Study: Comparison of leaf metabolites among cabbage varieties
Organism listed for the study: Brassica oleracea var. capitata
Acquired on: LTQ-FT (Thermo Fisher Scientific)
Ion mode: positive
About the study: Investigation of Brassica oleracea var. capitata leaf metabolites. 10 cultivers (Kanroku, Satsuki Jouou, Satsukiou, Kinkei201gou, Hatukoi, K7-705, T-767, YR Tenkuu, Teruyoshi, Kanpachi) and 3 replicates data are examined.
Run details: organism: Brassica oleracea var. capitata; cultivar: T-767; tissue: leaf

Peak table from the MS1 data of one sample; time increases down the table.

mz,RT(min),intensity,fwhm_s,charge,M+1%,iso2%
199.029,23.62,1.3e4,17,-,-,-
470.356,23.65,2.7e4,44,-,-,-
382.029,23.65,1.8e4,7,-,-,-
742.220,23.65,1.6e4,7,-,-,-
385.160,23.65,1.4e4,12,-,-,-
223.601,23.65,1.0e4,16,-,-,-
308.000,23.68,1.6e4,91,-,-,-
198.185,23.68,1.2e4,27,-,-,-
267.236,23.68,8.9e3,30,-,-,-
1102.627,23.68,7.0e3,12,-,-,-
551.853,23.71,1.8e4,50,-,-,-
195.087,23.71,1.2e4,13,-,-,-
1124.607,23.71,7.0e3,25,-,-,-
609.234,23.71,6.3e3,47,-,-,-
726.359,23.75,2.2e4,27,-,-,-
612.207,23.75,1.8e4,80,-,-,-
811.918,23.80,3.7e4,45,-,-,-
391.284,23.80,1.3e4,15,-,-,-
1121.730,23.80,1.1e4,47,-,-,-
610.305,23.80,1.0e4,32,-,-,-
294.263,23.80,1.0e4,21,-,-,-
818.411,23.83,2.4e4,48,-,-,-
377.032,23.83,1.5e4,211,-,-,-
641.269,23.83,1.4e4,20,-,-,-
469.339,23.83,9.9e3,67,-,-,-
495.113,23.86,1.2e4,45,-,-,-
539.601,23.89,1.2e4,22,-,-,-
379.044,23.89,1.0e4,20,-,-,-
282.279,23.89,8.3e3,24,-,-,-
172.133,23.89,7.1e3,34,-,-,-
381.035,23.93,2.6e4,42,-,-,-
224.185,23.93,1.8e4,34,-,-,-
1495.723,23.93,1.7e4,103,-,-,-
376.140,23.93,5.5e3,16,-,-,-
382.029,23.96,2.1e4,52,-,-,-
249.206,23.96,1.4e4,11,-,-,-
772.266,24.01,3.9e4,16,1,39,-
195.087,24.01,1.2e4,33,-,-,-
224.185,24.07,1.6e4,8,-,-,-
199.029,24.07,1.1e4,24,-,-,-
540.928,24.07,8.7e3,21,-,-,-
422.087,24.10,3.9e4,11,-,-,-
266.228,24.10,9.9e3,181,-,-,-
143.118,24.14,1.1e4,34,-,-,-
324.206,24.14,1.1e4,32,-,-,-
376.042,24.17,4.2e4,373,-,-,-
249.206,24.17,1.6e4,12,-,-,-
610.210,24.17,1.2e4,92,-,-,-
811.878,24.17,1.0e4,34,-,-,-
612.289,24.17,1.0e4,41,-,-,-
224.185,24.20,2.2e4,10,-,-,-
1146.753,24.20,2.2e4,80,1,99,-
810.954,24.20,7.4e3,54,-,-,-
235.173,24.20,7.0e3,77,-,-,-
1101.619,24.25,1.5e4,47,-,-,-
381.025,24.25,6.2e3,16,-,-,-
903.291,24.28,2.9e4,9,-,-,-
1144.385,24.28,1.5e4,9,-,-,-
198.185,24.31,9.9e3,27,-,-,-
308.000,24.34,1.7e4,20,-,-,-
223.597,24.34,9.3e3,9,-,-,-
359.753,24.37,1.6e4,16,-,-,-
539.613,24.37,1.5e4,68,1,43,-
224.185,24.41,1.9e4,43,-,-,-
198.185,24.41,1.6e4,23,-,-,-
239.212,24.41,9.6e3,25,-,-,-
551.853,24.44,1.5e4,14,-,-,-
376.021,24.44,5.4e3,43,-,-,-
381.035,24.49,2.5e4,31,-,-,-
199.029,24.49,1.3e4,66,-,-,-
1101.734,24.49,7.3e3,18,-,-,-
726.359,24.52,1.5e4,12,-,-,-
359.745,24.52,1.4e4,59,-,-,-
539.604,24.52,1.2e4,10,-,-,-
215.848,24.52,1.2e4,10,-,-,-
267.236,24.52,6.9e3,29,-,-,-
812.417,24.55,1.8e4,87,-,-,-
195.087,24.55,1.4e4,28,-,-,-
143.118,24.55,1.1e4,43,-,-,-
178.035,24.59,2.2e4,5,-,-,-
810.874,24.61,4.3e4,1571,-,-,-
359.749,24.61,1.5e4,79,-,-,-
1140.655,24.61,1.3e4,35,-,-,-
142.097,24.61,1.3e4,18,-,-,-
172.133,24.61,7.9e3,12,-,-,-
249.206,24.67,1.6e4,32,-,-,-
269.814,24.67,1.6e4,34,-,-,-
607.264,24.67,9.7e3,26,-,-,-
610.304,24.67,8.3e3,37,-,-,-
1123.598,24.67,8.0e3,14,1,84,-
540.927,24.72,7.8e3,20,-,-,-
223.594,24.72,7.3e3,14,-,-,-
541.280,24.75,2.7e4,23,-,-,-
308.000,24.75,8.2e3,12,-,-,-
610.273,24.78,2.5e4,39,-,-,-
309.997,24.78,1.5e4,20,-,-,-
609.234,24.82,7.6e3,29,-,-,-
215.849,24.88,1.1e4,28,-,-,-
811.879,24.91,8.2e3,24,-,-,-
379.044,24.91,7.3e3,23,-,-,-
811.439,24.91,7.1e3,17,-,-,-
526.142,24.96,2.7e4,7,-,-,-
540.927,24.96,8.2e3,18,-,-,-
539.622,24.99,1.7e4,104,-,-,-
359.751,24.99,1.5e4,13,-,-,-
625.162,25.03,2.2e4,8,-,-,-
493.116,25.03,1.5e4,32,-,-,-
528.179,25.06,3.3e4,8,-,-,-
608.112,25.06,1.0e4,8,-,-,-
224.185,25.09,1.5e4,15,-,-,-
294.264,25.09,1.1e4,61,-,-,-
641.269,25.09,9.2e3,22,-,-,-
1101.762,25.12,5.7e3,24,-,-,-
818.394,25.17,9.7e3,15,-,-,-
738.250,25.21,3.7e4,13,-,-,-
381.035,25.21,2.6e4,37,-,-,-
308.000,25.21,1.4e4,25,-,-,-
267.236,25.21,1.1e4,25,-,-,-
978.263,25.24,4.1e4,13,1,49,-
528.625,25.24,3.4e4,8,-,-,-
382.029,25.24,2.1e4,38,-,-,-
495.113,25.24,1.3e4,46,-,-,-
143.118,25.24,1.1e4,19,-,-,-
249.206,25.27,2.3e4,53,-,-,-
978.378,25.27,1.3e4,8,-,-,-
223.602,25.27,1.0e4,46,-,-,-
142.097,25.27,9.2e3,29,-,-,-
540.604,25.30,1.1e4,54,-,-,-
1124.607,25.30,5.8e3,23,-,-,-
224.185,25.34,1.5e4,14,-,-,-
551.852,25.34,1.5e4,21,-,-,-
810.953,25.34,7.9e3,33,-,-,-
1118.763,25.39,7.2e3,13,-,-,-
391.284,25.42,8.3e3,13,-,-,-
199.029,25.45,1.2e4,47,-,-,-
1123.598,25.45,8.9e3,72,-,-,-
607.264,25.45,8.5e3,21,-,-,-
143.118,25.45,8.1e3,13,-,-,-
1104.705,25.48,8.5e3,13,-,-,-
609.234,25.48,8.4e3,17,-,-,-
610.295,25.51,1.5e4,27,-,-,-
195.087,25.51,1.2e4,62,-,-,-
1140.655,25.51,9.8e3,22,-,-,-
1101.735,25.51,8.0e3,19,-,-,-
540.927,25.51,6.8e3,28,-,-,-
707.186,25.55,3.0e4,9,-,-,-
948.255,25.55,1.1e4,11,-,-,-
707.204,25.58,2.2e4,13,-,-,-
811.902,25.58,1.6e4,25,-,-,-
294.263,25.58,1.0e4,17,-,-,-
834.406,25.63,1.6e4,21,-,-,-
381.035,25.66,3.2e4,13,-,-,-
610.212,25.66,2.7e4,13,-,-,-
612.207,25.66,1.7e4,85,-,-,-
235.173,25.70,1.1e4,13,-,-,-
811.439,25.70,9.2e3,22,-,-,-
380.039,25.73,1.5e4,27,-,-,-
737.193,25.76,1.1e4,16,-,-,-
540.604,25.79,1.3e4,43,-,-,-
641.270,25.79,1.3e4,86,-,-,-
142.097,25.79,9.9e3,9,-,-,-
545.943,25.79,7.7e3,15,-,-,-
727.362,25.84,1.9e4,83,-,-,-
539.630,25.84,1.3e4,32,-,-,-
1132.736,25.84,1.2e4,47,-,-,-
249.200,25.84,5.8e3,9,-,-,-
381.035,25.88,2.7e4,26,-,-,-
382.029,25.91,2.0e4,40,-,-,-
359.752,25.91,1.9e4,35,-,-,-
359.746,25.91,1.4e4,39,-,-,-
269.809,25.91,1.3e4,26,-,-,-
1102.621,25.94,1.2e4,63,-,-,-
533.065,25.98,4.1e4,7,-,-,-
143.118,25.98,1.1e4,43,-,-,-
224.185,26.01,1.9e4,54,-,-,-
551.853,26.01,1.8e4,20,-,-,-
539.621,26.01,1.6e4,87,-,-,-
612.288,26.01,1.1e4,39,-,-,-
142.097,26.01,1.1e4,28,-,-,-
810.452,26.01,1.0e4,87,-,-,-
1118.762,26.01,9.5e3,35,-,-,-
611.277,26.01,7.8e3,22,-,-,-
539.611,26.06,1.4e4,13,-,-,-
306.097,26.09,1.2e4,15,-,-,-
198.185,26.16,1.5e4,21,-,-,-
978.323,26.16,1.2e4,10,-,-,-
382.029,26.19,2.2e4,32,-,-,-
811.902,26.19,1.4e4,30,-,-,-
378.017,26.19,4.9e3,32,-,-,-
266.228,26.23,8.6e3,24,-,-,-
249.206,26.28,1.8e4,43,-,-,-
1140.654,26.28,1.5e4,33,-,-,-
223.599,26.31,1.0e4,21,-,-,-
811.438,26.31,7.8e3,13,-,-,-
726.359,26.34,4.0e4,56,-,-,-
470.356,26.34,2.7e4,214,-,-,-
223.604,26.34,1.0e4,32,-,-,-
377.046,26.34,9.3e3,13,-,-,-
493.117,26.41,1.1e4,32,-,-,-
241.074,26.41,8.4e3,17,-,-,-
1133.738,26.44,9.8e3,26,-,-,-
381.035,26.52,2.6e4,13,-,-,-
818.368,26.52,4.8e3,19,-,-,-
391.284,26.56,9.4e3,32,-,-,-
1123.600,26.56,7.7e3,10,-,-,-
1102.767,26.56,5.9e3,18,-,-,-
195.087,26.62,1.5e4,37,-,-,-
607.264,26.62,1.1e4,32,-,-,-
609.234,26.62,1.0e4,58,-,-,-
625.163,26.66,2.8e4,9,-,-,-
610.274,26.66,2.0e4,29,-,-,-
1121.730,26.66,1.6e4,176,-,-,-
359.748,26.66,1.4e4,29,-,-,-
235.173,26.66,7.9e3,56,-,-,-
235.186,26.66,7.2e3,24,-,-,-
737.193,26.71,1.5e4,9,-,-,-
199.029,26.71,1.2e4,22,-,-,-
198.185,26.71,9.9e3,18,-,-,-
978.322,26.74,2.7e4,11,1,40,-
381.035,26.80,3.1e4,60,-,-,-
249.206,26.80,2.0e4,15,-,-,-
1104.703,26.80,1.0e4,32,-,-,-
539.612,26.84,1.5e4,13,-,-,-
539.628,26.84,1.3e4,15,-,-,-
215.851,26.84,1.2e4,11,-,-,-
359.752,26.84,1.2e4,39,-,-,-
239.212,26.84,8.5e3,24,-,-,-
379.029,26.87,1.6e4,15,-,-,-
309.997,26.87,1.3e4,78,-,-,-
207.159,26.87,1.0e4,22,-,-,-
249.206,26.92,2.1e4,43,-,-,-
324.207,26.92,1.1e4,52,-,-,-
381.027,26.92,7.1e3,24,-,-,-
727.361,26.95,1.1e4,11,-,-,-
1124.603,26.95,8.3e3,17,-,-,-
142.097,26.99,1.2e4,13,-,-,-
269.809,26.99,1.1e4,28,-,-,-
198.185,26.99,1.1e4,15,-,-,-
223.600,26.99,8.3e3,15,-,-,-
811.903,27.02,1.1e4,22,-,-,-
811.877,27.02,9.5e3,189,-,-,-
811.401,27.05,3.0e4,42,-,-,-
541.280,27.05,2.1e4,18,-,-,-
224.185,27.05,1.9e4,11,-,-,-
811.439,27.05,1.1e4,66,-,-,-
223.607,27.14,1.0e4,26,-,-,-
609.235,27.21,8.8e3,64,-,-,-
493.116,27.24,6.8e3,21,-,-,-
726.345,27.24,6.3e3,18,-,-,-
612.288,27.28,8.3e3,27,-,-,-
541.280,27.31,2.0e4,33,-,-,-
611.264,27.31,7.6e3,22,-,-,-
239.212,27.36,9.9e3,45,-,-,-
382.029,27.40,2.3e4,50,-,-,-
142.097,27.43,1.1e4,18,-,-,-
1104.704,27.43,1.1e4,27,-,-,-
1123.596,27.43,1.1e4,13,1,84,-
267.236,27.43,9.3e3,33,-,-,-
1119.766,27.50,8.4e3,54,-,-,-
235.173,27.50,6.8e3,51,-,-,-
199.029,27.58,1.3e4,85,-,-,-
143.118,27.58,1.1e4,21,-,-,-
1123.720,27.58,8.3e3,16,-,-,-
540.927,27.58,6.8e3,54,-,-,-
811.918,27.62,3.7e4,244,-,-,-
249.206,27.62,2.6e4,34,-,-,-
541.281,27.62,2.1e4,52,-,-,-
380.036,27.62,1.7e4,38,-,-,-
812.418,27.65,1.3e4,29,-,-,-
198.185,27.65,1.3e4,38,-,-,-
142.097,27.65,1.2e4,10,-,-,-
223.606,27.65,1.1e4,25,-,-,-
376.021,27.65,8.4e3,82,-,-,-
309.997,27.69,1.5e4,40,-,-,-
382.029,27.72,2.0e4,23,-,-,-
1103.620,27.72,8.7e3,17,-,-,-
811.903,27.80,1.2e4,40,-,-,-
540.604,27.80,9.1e3,9,-,-,-
1118.764,27.80,8.2e3,15,-,-,-
1495.730,27.84,1.6e4,51,-,-,-
143.118,27.84,1.3e4,38,-,-,-
223.609,27.84,1.2e4,101,-,-,-
142.097,27.84,1.1e4,19,-,-,-
469.361,27.84,6.6e3,23,-,-,-
495.114,27.91,8.9e3,38,-,-,-
1123.749,27.91,6.8e3,18,-,-,-
726.327,27.94,1.1e4,16,-,-,-
223.607,27.98,1.0e4,25,-,-,-
142.097,28.06,1.2e4,37,-,-,-
810.453,28.06,9.8e3,61,-,-,-
540.604,28.10,1.1e4,29,-,-,-
308.000,28.13,2.0e4,94,-,-,-
198.185,28.17,9.3e3,23,-,-,-
611.263,28.17,9.0e3,23,-,-,-
610.273,28.20,2.5e4,159,-,-,-
391.284,28.20,8.7e3,13,-,-,-
470.356,28.25,3.0e4,112,-,-,-
249.206,28.25,2.2e4,15,-,-,-
241.074,28.25,1.4e4,52,-,-,-
224.011,28.25,8.9e3,27,-,-,-
324.206,28.25,8.3e3,15,-,-,-
235.172,28.25,7.6e3,23,-,-,-
811.439,28.29,5.2e3,23,-,-,-
1104.704,28.36,1.6e4,11,-,-,-
198.185,28.36,9.8e3,16,-,-,-
235.173,28.36,7.5e3,81,-,-,-
551.330,28.36,6.4e3,14,-,-,-
811.902,28.43,1.4e4,20,-,-,-
378.017,28.43,7.7e3,60,-,-,-
727.362,28.48,1.9e4,75,-,-,-
540.926,28.48,9.3e3,23,-,-,-
381.035,28.51,3.2e4,21,-,-,-
541.280,28.58,2.7e4,37,-,-,-
382.029,28.58,2.0e4,12,-,-,-
495.114,28.58,1.3e4,35,-,-,-
812.420,28.58,9.4e3,20,-,-,-
493.116,28.62,1.3e4,48,-,-,-
818.396,28.62,9.1e3,23,-,-,-
1102.738,28.62,7.4e3,36,-,-,-
818.913,28.65,1.6e4,117,-,-,-
834.406,28.65,1.1e4,12,-,-,-
324.207,28.70,7.2e3,24,-,-,-
551.351,28.74,2.4e4,23,-,-,-
241.074,28.74,1.7e4,36,-,-,-
308.000,28.74,1.3e4,15,-,-,-
309.997,28.77,2.2e4,29,-,-,-
224.185,28.77,2.1e4,13,-,-,-
249.206,28.77,2.1e4,15,-,-,-
1102.623,28.77,1.3e4,111,-,-,-
266.234,28.77,7.3e3,15,-,-,-
626.278,28.77,6.8e3,8,-,-,-
1124.600,28.81,8.6e3,57,-,-,-
380.036,28.87,1.3e4,25,-,-,-
199.029,28.87,1.2e4,15,-,-,-
379.045,28.87,8.9e3,38,-,-,-
195.087,28.96,1.2e4,43,-,-,-
810.954,28.96,9.6e3,21,-,-,-
1132.736,28.99,1.3e4,118,1,89,-
142.097,29.03,1.0e4,53,-,-,-
551.853,29.06,1.9e4,149,-,-,-
1147.755,29.06,1.1e4,58,-,-,-
1123.718,29.06,7.8e3,46,-,-,-
469.339,29.09,9.1e3,103,-,-,-
541.281,29.15,2.5e4,39,-,-,-
308.000,29.15,1.6e4,19,-,-,-
224.185,29.18,1.6e4,24,-,-,-
391.284,29.21,9.6e3,43,-,-,-
382.029,29.25,2.6e4,26,-,-,-
223.610,29.31,1.7e4,37,-,-,-
224.185,29.36,1.5e4,24,-,-,-
1495.733,29.40,1.8e4,167,-,-,-
308.000,29.40,1.4e4,15,-,-,-
380.038,29.43,1.6e4,57,-,-,-
1118.763,29.43,1.0e4,13,-,-,-
381.035,29.46,2.9e4,36,-,-,-
198.185,29.46,1.3e4,30,-,-,-
199.029,29.46,1.1e4,13,-,-,-
143.118,29.50,8.4e3,31,-,-,-
559.340,29.58,6.4e3,15,-,-,-
315.093,29.61,1.1e4,52,-,-,-
541.616,29.61,9.2e3,11,-,-,-
611.262,29.61,5.5e3,22,-,-,-
249.206,29.65,2.3e4,41,-,-,-
380.041,29.65,1.1e4,26,-,-,-
224.185,29.71,1.8e4,36,-,-,-
612.289,29.71,7.7e3,24,-,-,-
198.185,29.75,1.2e4,16,-,-,-
241.074,29.80,1.3e4,15,-,-,-
541.280,29.83,1.9e4,17,-,-,-
235.173,29.83,6.3e3,22,-,-,-
382.029,29.86,2.1e4,47,-,-,-
198.185,29.86,1.4e4,59,-,-,-
381.035,29.90,2.4e4,13,-,-,-
1118.763,29.90,1.2e4,64,-,-,-
241.074,29.93,1.6e4,22,-,-,-
812.420,29.96,1.5e4,32,-,-,-
377.046,29.96,7.7e3,16,-,-,-
378.016,30.01,5.4e3,30,-,-,-
381.035,30.05,2.8e4,18,-,-,-
470.356,30.08,2.9e4,42,-,-,-
811.376,30.08,2.3e4,515,-,-,-
195.087,30.08,9.5e3,17,-,-,-
199.029,30.11,1.1e4,26,-,-,-
811.437,30.11,7.9e3,26,-,-,-
381.038,30.15,2.3e4,13,-,-,-
1146.752,30.15,1.3e4,81,-,-,-
610.273,30.18,2.3e4,26,-,-,-
143.118,30.23,1.2e4,63,-,-,-
1121.730,30.27,1.5e4,59,-,-,-
241.074,30.33,1.5e4,56,-,-,-
811.902,30.33,1.2e4,17,-,-,-
1104.701,30.33,9.8e3,26,-,-,-
224.185,30.36,1.8e4,24,-,-,-
223.615,30.36,1.0e4,24,-,-,-
379.044,30.36,8.3e3,26,-,-,-
810.436,30.40,1.8e4,162,-,-,-
1103.626,30.45,6.7e3,15,-,-,-
249.206,30.48,1.9e4,36,-,-,-
199.029,30.48,8.2e3,24,-,-,-
309.997,30.55,1.3e4,19,-,-,-
